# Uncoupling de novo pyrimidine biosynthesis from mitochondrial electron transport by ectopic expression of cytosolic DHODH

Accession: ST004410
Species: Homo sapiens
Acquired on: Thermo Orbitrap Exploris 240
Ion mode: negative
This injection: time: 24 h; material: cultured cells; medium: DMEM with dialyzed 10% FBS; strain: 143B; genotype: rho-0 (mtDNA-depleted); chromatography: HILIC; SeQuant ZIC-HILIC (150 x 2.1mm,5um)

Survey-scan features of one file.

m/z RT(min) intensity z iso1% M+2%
187.098 1.17 1.6e5 - - -
723.516 1.18 5.5e5 - - -
309.174 1.18 4.0e5 - - -
856.607 1.18 1.9e5 - - -
451.306 1.20 7.9e5 - - -
738.508 1.20 4.0e5 - - -
397.226 1.20 2.1e5 - - -
311.163 1.20 1.9e5 - - -
71.014 1.20 1.6e5 - - -
750.544 1.21 4.4e5 - - -
767.544 1.21 3.7e5 - - -
279.164 1.21 3.0e5 - - -
319.231 1.21 2.7e5 - - -
311.296 1.21 2.6e5 - - -
768.529 1.21 2.4e5 - - -
63.808 1.21 2.4e5 - - -
822.577 1.23 7.8e5 - - -
279.233 1.23 7.4e5 - - -
806.591 1.23 6.8e5 1 52 -
253.217 1.23 5.7e5 - - -
779.563 1.23 3.8e5 - - -
807.558 1.23 3.7e5 - - -
343.321 1.23 2.4e5 - - -
834.585 1.23 2.4e5 - - -
102.064 1.23 1.5e5 - - -
305.215 1.25 1.0e6 1 18 -
269.248 1.25 7.7e5 1 21 -
353.199 1.25 4.9e5 - - -
238.072 1.25 3.6e5 - - -
236.105 1.25 3.1e5 - - -
388.154 1.25 3.0e5 - - -
195.139 1.25 2.8e5 - - -
872.600 1.25 2.7e5 - - -
448.273 1.25 2.5e5 - - -
247.170 1.25 2.5e5 - - -
313.238 1.25 2.0e5 - - -
388.252 1.25 1.9e5 - - -
323.187 1.25 1.8e5 - - -
70.816 1.25 1.4e5 - - -
188.093 1.25 1.3e5 - - -
